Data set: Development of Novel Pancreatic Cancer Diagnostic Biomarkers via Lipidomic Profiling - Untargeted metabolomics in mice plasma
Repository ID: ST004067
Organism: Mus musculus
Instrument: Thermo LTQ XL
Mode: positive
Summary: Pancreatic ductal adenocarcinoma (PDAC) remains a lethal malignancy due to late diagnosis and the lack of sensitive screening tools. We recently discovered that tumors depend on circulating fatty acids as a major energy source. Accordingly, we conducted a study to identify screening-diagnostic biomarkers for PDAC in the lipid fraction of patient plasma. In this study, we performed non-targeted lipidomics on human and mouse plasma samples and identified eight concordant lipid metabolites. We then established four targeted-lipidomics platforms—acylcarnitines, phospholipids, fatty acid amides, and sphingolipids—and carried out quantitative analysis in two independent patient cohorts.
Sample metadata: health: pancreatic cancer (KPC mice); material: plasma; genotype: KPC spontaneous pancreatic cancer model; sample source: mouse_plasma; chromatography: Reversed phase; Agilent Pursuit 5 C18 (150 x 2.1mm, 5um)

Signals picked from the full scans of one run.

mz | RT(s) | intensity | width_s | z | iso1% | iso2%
457.340 | 311 | 9.0e6 | 7 | - | - | -
323.233 | 311 | 4.7e6 | 6 | - | - | -
98.984 | 311 | 3.1e6 | 6 | - | - | -
408.388 | 311 | 2.5e6 | 10 | - | - | -
376.296 | 312 | 2.0e6 | 5 | - | - | -
407.384 | 312 | 1.1e7 | 10 | - | - | -
458.343 | 312 | 2.0e6 | 6 | - | - | -
340.356 | 316 | 9.0e6 | 5 | 1 | 24 | -
362.338 | 316 | 1.6e6 | 2 | - | - | -
391.282 | 317 | 2.2e6 | 12 | - | - | -
366.321 | 318 | 2.9e6 | 6 | - | - | -
179.063 | 318 | 2.0e6 | 11 | - | - | -
259.189 | 318 | 1.9e6 | 23 | - | - | -
284.293 | 319 | 9.3e7 | 6 | 1 | 20 | -
149.022 | 319 | 1.8e6 | 16 | - | - | -
421.323 | 319 | 8.0e6 | 4 | 1 | 25 | -
279.158 | 320 | 2.1e6 | 15 | - | - | -
298.309 | 321 | 3.3e6 | 8 | - | - | -
419.343 | 322 | 1.2e6 | 2 | - | - | -
536.164 | 322 | 1.3e6 | 3 | - | - | -
388.319 | 327 | 1.3e6 | 3 | - | - | -
393.275 | 328 | 1.7e6 | 3 | - | - | -
127.147 | 332 | 9.7e5 | 7 | - | - | -
425.360 | 333 | 5.7e7 | 16 | 1 | 29 | 4
308.293 | 333 | 2.9e6 | 5 | - | - | -
313.236 | 333 | 2.0e6 | 15 | - | - | -
341.267 | 333 | 1.2e6 | 9 | - | - | -
871.696 | 333 | 1.1e6 | 7 | - | - | -
298.309 | 334 | 9.2e5 | 3 | - | - | -
464.319 | 335 | 1.2e6 | 5 | - | - | -
447.342 | 336 | 2.0e7 | 21 | - | - | -
281.210 | 336 | 4.7e6 | 16 | - | - | -
312.325 | 337 | 1.0e6 | 3 | - | - | -
242.283 | 337 | 7.2e6 | 16 | 1 | 16 | -
448.345 | 338 | 5.5e6 | 20 | - | - | -
463.316 | 338 | 4.8e6 | 9 | - | - | -
155.069 | 339 | 1.6e6 | 16 | - | - | -
396.418 | 339 | 1.0e6 | 2 | - | - | -
340.356 | 340 | 1.1e6 | 3 | - | - | -
366.371 | 342 | 1.0e6 | 2 | - | - | -
682.631 | 343 | 1.6e6 | 9 | - | - | -
281.176 | 348 | 1.3e6 | 3 | - | - | -
322.309 | 348 | 8.0e5 | 3 | - | - | -
284.293 | 348 | 7.1e5 | 7 | - | - | -
157.083 | 350 | 7.8e5 | 28 | - | - | -
312.325 | 351 | 1.9e6 | 7 | - | - | -
442.352 | 352 | 7.0e6 | 6 | 1 | 25 | -
260.284 | 352 | 7.1e5 | 24 | - | - | -
281.171 | 353 | 1.4e6 | 24 | - | - | -
391.282 | 353 | 9.3e5 | 29 | - | - | -
413.264 | 353 | 8.6e5 | 17 | - | - | -
258.278 | 354 | 5.3e7 | 36 | 1 | 18 | -
301.140 | 354 | 2.8e6 | 33 | - | - | -
259.189 | 354 | 1.4e6 | 37 | - | - | -
149.023 | 355 | 1.3e6 | 33 | - | - | -
284.293 | 355 | 6.8e5 | 39 | - | - | -
279.158 | 363 | 1.8e6 | 37 | - | - | -
230.247 | 363 | 5.1e5 | 13 | - | - | -
79.075 | 364 | 6.4e5 | 40 | - | - | -
135.101 | 364 | 5.8e5 | 20 | - | - | -
536.428 | 365 | 7.1e5 | 18 | - | - | -
195.035 | 365 | 5.1e5 | 16 | - | - | -
368.350 | 370 | 1.1e6 | 12 | - | - | -
756.550 | 370 | 8.1e5 | 8 | - | - | -
424.449 | 373 | 1.4e6 | 5 | - | - | -
782.566 | 379 | 2.2e6 | 7 | 1 | 49 | -
663.450 | 379 | 8.6e6 | 7 | 1 | 45 | 11
685.432 | 379 | 1.0e6 | 10 | 1 | 45 | -
756.550 | 379 | 6.3e5 | 4 | - | - | -
921.724 | 379 | 4.9e5 | 4 | - | - | -
104.106 | 380 | 6.7e5 | 4 | - | - | -
920.721 | 381 | 7.4e5 | 7 | - | - | -
703.571 | 381 | 5.6e6 | 5 | 1 | 44 | 9
806.565 | 384 | 1.9e6 | 7 | - | - | -
807.569 | 386 | 1.0e6 | 7 | - | - | -
379.352 | 386 | 1.1e7 | 7 | 1 | 22 | -
115.253 | 387 | 4.9e5 | 7 | - | - | -
145.868 | 387 | 4.4e5 | 3 | - | - | -
301.139 | 387 | 3.3e5 | 12 | - | - | -
149.022 | 389 | 3.2e5 | 8 | - | - | -
195.035 | 389 | 2.9e5 | 8 | - | - | -
782.566 | 392 | 2.0e6 | 6 | 1 | 48 | 14
259.203 | 394 | 3.5e5 | 4 | - | - | -
272.293 | 395 | 1.9e5 | 4 | - | - | -
115.258 | 397 | 2.6e5 | 3 | - | - | -
760.572 | 399 | 3.1e5 | 13 | - | - | -
115.265 | 401 | 2.7e5 | 3 | - | - | -
145.880 | 401 | 2.3e5 | 4 | - | - | -
259.202 | 406 | 3.9e5 | 4 | - | - | -
145.887 | 406 | 2.2e5 | 3 | - | - | -
209.050 | 412 | 4.0e5 | 12 | - | - | -
135.101 | 412 | 3.2e5 | 13 | - | - | -
452.480 | 415 | 2.3e6 | 6 | 1 | 31 | -
149.022 | 415 | 4.5e5 | 11 | - | - | -
810.597 | 417 | 5.0e5 | 3 | - | - | -
784.581 | 418 | 1.7e6 | 7 | 1 | 51 | -
782.566 | 418 | 6.6e5 | 8 | - | - | -
369.349 | 419 | 1.3e7 | 9 | 1 | 29 | 4
758.566 | 419 | 5.0e6 | 8 | 1 | 44 | 12
780.548 | 419 | 6.0e5 | 7 | - | - | -
145.873 | 419 | 5.9e5 | 2 | - | - | -
259.189 | 420 | 5.8e5 | 3 | - | - | -
768.587 | 421 | 8.2e5 | 5 | - | - | -
149.022 | 421 | 7.2e5 | 7 | - | - | -
391.282 | 421 | 5.4e5 | 13 | - | - | -
281.171 | 422 | 5.9e5 | 20 | - | - | -
301.139 | 423 | 1.3e6 | 15 | - | - | -
259.281 | 423 | 1.1e6 | 19 | - | - | -
279.158 | 423 | 7.1e5 | 16 | - | - | -
772.581 | 423 | 5.6e5 | 3 | - | - | -
794.603 | 425 | 5.8e5 | 4 | - | - | -
734.566 | 428 | 7.6e5 | 6 | 1 | 46 | -
834.596 | 428 | 4.5e5 | 5 | - | - | -
104.106 | 429 | 4.1e5 | 14 | - | - | -
760.582 | 432 | 1.8e6 | 8 | 1 | 46 | -
782.563 | 432 | 2.4e5 | 3 | - | - | -
122.125 | 434 | 2.8e5 | 6 | - | - | -
810.596 | 437 | 1.5e6 | 7 | 1 | 47 | -
115.254 | 437 | 2.8e5 | 6 | - | - | -
383.365 | 439 | 3.3e5 | 4 | - | - | -
466.495 | 440 | 4.4e5 | 9 | - | - | -
273.297 | 440 | 2.3e5 | 10 | - | - | -
122.125 | 443 | 2.6e5 | 5 | - | - | -
787.600 | 445 | 1.0e6 | 21 | 1 | 25 | -
786.596 | 448 | 2.0e6 | 21 | - | - | -
421.399 | 457 | 5.7e5 | 9 | - | - | -
143.045 | 458 | 3.7e5 | 22 | - | - | -
272.293 | 460 | 1.5e6 | 43 | - | - | -
185.092 | 460 | 4.0e5 | 24 | - | - | -
808.578 | 461 | 3.5e5 | 19 | - | - | -
480.511 | 466 | 6.2e6 | 11 | 1 | 34 | 5
259.202 | 466 | 7.9e5 | 17 | - | - | -
284.293 | 469 | 3.9e5 | 10 | - | - | -
259.281 | 470 | 9.8e5 | 25 | - | - | -
104.106 | 473 | 5.7e5 | 27 | - | - | -
259.272 | 476 | 1.0e6 | 5 | - | - | -
391.282 | 476 | 5.8e5 | 27 | - | - | -
284.293 | 477 | 4.1e5 | 5 | - | - | -
259.281 | 478 | 1.3e6 | 3 | - | - | -
195.035 | 478 | 4.9e5 | 28 | - | - | -
135.101 | 479 | 5.0e5 | 36 | - | - | -
143.045 | 480 | 6.1e5 | 23 | - | - | -
259.189 | 483 | 1.3e6 | 22 | - | - | -
259.272 | 483 | 1.1e6 | 5 | - | - | -
413.264 | 483 | 4.3e5 | 4 | - | - | -
494.527 | 484 | 1.0e6 | 20 | - | - | -
79.075 | 486 | 7.1e5 | 34 | - | - | -
230.246 | 486 | 5.3e5 | 33 | - | - | -
271.317 | 489 | 1.8e6 | 14 | - | - | -
270.314 | 491 | 9.4e6 | 14 | - | - | -
259.205 | 491 | 1.0e6 | 9 | - | - | -
788.613 | 491 | 5.4e5 | 7 | - | - | -
610.538 | 491 | 5.0e5 | 2 | - | - | -
230.247 | 492 | 4.3e5 | 3 | - | - | -
259.204 | 503 | 1.1e6 | 9 | - | - | -
302.143 | 503 | 4.9e5 | 5 | - | - | -
286.309 | 507 | 4.5e7 | 145 | 1 | 20 | -
259.189 | 508 | 1.1e6 | 9 | - | - | -
230.247 | 508 | 6.5e5 | 23 | - | - | -
288.315 | 511 | 7.9e5 | 35 | - | - | -
647.456 | 521 | 2.0e6 | 10 | 1 | 46 | -
259.281 | 523 | 1.2e6 | 16 | - | - | -
259.206 | 523 | 1.2e6 | 6 | - | - | -
508.542 | 527 | 1.1e7 | 10 | 1 | 35 | -
259.265 | 527 | 1.4e6 | 9 | - | - | -
259.189 | 527 | 1.4e6 | 35 | - | - | -
530.524 | 530 | 8.0e5 | 6 | - | - | -
288.315 | 533 | 6.0e5 | 4 | - | - | -
259.281 | 536 | 1.3e6 | 7 | - | - | -
259.265 | 541 | 1.3e6 | 23 | - | - | -
143.045 | 545 | 6.0e5 | 8 | - | - | -
463.446 | 546 | 2.2e7 | 11 | 1 | 27 | 3
522.558 | 551 | 7.3e5 | 7 | - | - | -
813.681 | 554 | 5.5e5 | 2 | - | - | -
259.201 | 561 | 1.4e6 | 9 | - | - | -
369.350 | 570 | 1.4e6 | 65 | - | - | -
259.265 | 570 | 1.2e6 | 9 | - | - | -
259.189 | 571 | 1.1e6 | 9 | - | - | -
259.201 | 584 | 1.3e6 | 26 | - | - | -
482.951 | 584 | 7.3e5 | 14 | - | - | -
482.951 | 593 | 7.7e5 | 10 | - | - | -
259.281 | 594 | 1.7e6 | 26 | - | - | -
536.574 | 606 | 6.3e6 | 15 | 1 | 40 | -
259.189 | 610 | 1.2e6 | 21 | - | - | -
601.547 | 610 | 1.0e6 | 11 | - | - | -
482.951 | 610 | 7.4e5 | 32 | - | - | -
494.527 | 620 | 7.5e5 | 4 | - | - | -
258.278 | 637 | 9.9e6 | 147 | 1 | 18 | -
209.051 | 637 | 1.3e6 | 568 | - | - | -
393.295 | 637 | 6.9e5 | 175 | - | - | -
259.202 | 638 | 1.3e6 | 22 | - | - | -
578.621 | 655 | 7.8e5 | 10 | - | - | -
383.814 | 660 | 8.5e5 | 20 | - | - | -
115.014 | 662 | 5.3e5 | 5 | - | - | -
365.301 | 673 | 9.4e5 | 239 | - | - | -
115.014 | 680 | 5.9e5 | 19 | - | - | -
115.014 | 700 | 5.5e5 | 6 | - | - | -
719.570 | 704 | 1.0e6 | 30 | - | - | -
369.350 | 704 | 1.6e6 | 26 | - | - | -
629.577 | 714 | 1.4e6 | 17 | - | - | -
115.014 | 721 | 5.4e5 | 13 | - | - | -
522.559 | 729 | 1.3e6 | 12 | - | - | -
544.540 | 729 | 5.8e5 | 3 | - | - | -
135.101 | 731 | 5.1e5 | 9 | - | - | -
135.101 | 740 | 5.6e5 | 5 | - | - | -
135.101 | 757 | 5.1e5 | 14 | - | - | -
606.652 | 770 | 5.0e5 | 7 | - | - | -
135.101 | 770 | 5.3e5 | 17 | - | - | -
171.098 | 772 | 6.9e5 | 141 | - | - | -
149.022 | 778 | 1.3e6 | 475 | - | - | -
157.083 | 779 | 1.6e6 | 517 | - | - | -
282.174 | 784 | 4.8e5 | 7 | - | - | -
135.101 | 786 | 5.2e5 | 4 | - | - | -
115.014 | 805 | 6.2e5 | 76 | - | - | -
369.349 | 811 | 5.9e6 | 39 | 1 | 29 | -
695.569 | 811 | 4.2e6 | 38 | 1 | 47 | -
534.527 | 812 | 3.4e6 | 14 | - | - | -
533.523 | 816 | 1.1e7 | 14 | - | - | -
171.098 | 834 | 6.5e5 | 87 | - | - | -
226.950 | 836 | 6.3e5 | 6 | - | - | -
279.158 | 836 | 1.6e6 | 472 | - | - | -
259.189 | 836 | 1.5e6 | 382 | - | - | -
391.282 | 865 | 1.1e6 | 471 | - | - | -
550.589 | 867 | 5.3e5 | 9 | - | - | -
135.101 | 874 | 4.9e5 | 4 | - | - | -
282.174 | 878 | 5.2e5 | 61 | - | - | -
414.267 | 898 | 5.6e5 | 38 | - | - | -
393.296 | 915 | 7.5e5 | 107 | - | - | -
282.174 | 919 | 5.8e5 | 3 | - | - | -
171.098 | 922 | 5.7e5 | 6 | - | - | -
369.349 | 946 | 6.0e6 | 44 | 1 | 29 | -
226.950 | 946 | 8.0e5 | 120 | - | - | -
672.573 | 947 | 2.3e6 | 40 | - | - | -
671.570 | 949 | 4.6e6 | 38 | - | - | -
171.098 | 952 | 5.4e5 | 4 | - | - | -
561.555 | 969 | 1.8e6 | 22 | 1 | 36 | -
900.710 | 972 | 7.2e5 | 23 | - | - | -
899.705 | 974 | 1.2e6 | 34 | - | - | -
282.174 | 980 | 5.3e5 | 10 | - | - | -
83.046 | 981 | 6.5e5 | 16 | - | - | -
562.559 | 981 | 5.8e5 | 4 | - | - | -
171.098 | 983 | 6.1e5 | 75 | - | - | -
671.570 | 992 | 6.8e5 | 17 | - | - | -
282.174 | 1000 | 6.1e5 | 52 | - | - | -
414.266 | 1002 | 4.6e5 | 4 | - | - | -
281.171 | 1005 | 4.0e6 | 477 | - | - | -
185.092 | 1005 | 1.6e6 | 372 | - | - | -
158.963 | 1005 | 5.6e5 | 7 | - | - | -
83.046 | 1007 | 7.3e5 | 11 | - | - | -
301.139 | 1023 | 7.8e6 | 481 | 1 | 18 | -
413.264 | 1023 | 2.0e6 | 233 | - | - | -
309.202 | 1023 | 9.6e5 | 483 | - | - | -
393.295 | 1023 | 7.3e5 | 88 | - | - | -
83.046 | 1023 | 6.4e5 | 9 | - | - | -
365.301 | 1026 | 9.9e5 | 222 | - | - | -
414.267 | 1026 | 4.8e5 | 11 | - | - | -
115.014 | 1028 | 7.7e5 | 204 | - | - | -
143.045 | 1034 | 1.3e6 | 313 | - | - | -
195.035 | 1040 | 7.8e5 | 20 | - | - | -
288.288 | 1043 | 4.1e5 | 3 | - | - | -
362.924 | 1053 | 5.5e5 | 11 | - | - | -
90.976 | 1054 | 1.2e6 | 14 | - | - | -
83.046 | 1054 | 1.1e6 | 16 | - | - | -
226.950 | 1055 | 3.4e6 | 12 | - | - | -
158.963 | 1055 | 2.2e6 | 14 | - | - | -
294.937 | 1055 | 6.7e5 | 11 | - | - | -
134.117 | 1055 | 5.3e5 | 13 | - | - | -
118.122 | 1055 | 4.8e5 | 14 | - | - | -
288.920 | 1060 | 4.4e5 | 4 | - | - | -
220.933 | 1060 | 5.5e5 | 6 | - | - | -
152.946 | 1062 | 6.0e5 | 15 | - | - | -
177.042 | 1065 | 7.9e5 | 10 | - | - | -
145.016 | 1065 | 7.2e6 | 11 | - | - | -
205.074 | 1065 | 6.1e6 | 10 | 1 | 7 | -
189.096 | 1065 | 3.8e6 | 7 | 1 | 11 | -
274.974 | 1065 | 5.3e5 | 6 | - | - | -
163.027 | 1065 | 5.0e5 | 8 | - | - | -
191.022 | 1066 | 7.2e5 | 6 | - | - | -
161.065 | 1066 | 9.8e5 | 7 | - | - | -
129.039 | 1066 | 9.3e5 | 7 | - | - | -
191.022 | 1070 | 4.3e5 | 10 | - | - | -
185.092 | 1070 | 4.1e5 | 28 | - | - | -
143.045 | 1071 | 3.2e5 | 14 | - | - | -
369.350 | 1074 | 3.7e5 | 45 | - | - | -
391.282 | 1084 | 2.6e5 | 3 | - | - | -
288.289 | 1084 | 2.6e5 | 3 | - | - | -
288.288 | 1088 | 2.4e5 | 3 | - | - | -
149.022 | 1096 | 4.3e5 | 37 | - | - | -
391.282 | 1104 | 2.6e5 | 13 | - | - | -
115.233 | 1106 | 3.1e5 | 11 | - | - | -
177.042 | 1113 | 2.3e5 | 5 | - | - | -
149.022 | 1114 | 4.9e5 | 24 | - | - | -
391.282 | 1121 | 2.4e5 | 12 | - | - | -
149.036 | 1124 | 4.8e5 | 3 | - | - | -
149.034 | 1135 | 5.4e5 | 4 | - | - | -
369.349 | 1137 | 2.5e5 | 6 | - | - | -
149.034 | 1145 | 5.1e5 | 4 | - | - | -
115.233 | 1146 | 3.0e5 | 6 | - | - | -
391.282 | 1151 | 2.2e5 | 4 | - | - | -
115.242 | 1151 | 2.2e5 | 5 | - | - | -
149.116 | 1153 | 2.6e5 | 4 | - | - | -
149.034 | 1157 | 5.1e5 | 5 | - | - | -
115.235 | 1162 | 2.3e5 | 4 | - | - | -
149.023 | 1163 | 5.9e5 | 28 | - | - | -
195.035 | 1170 | 3.3e5 | 106 | - | - | -
115.231 | 1175 | 2.7e5 | 4 | - | - | -
205.085 | 1197 | 2.8e5 | 3 | - | - | -
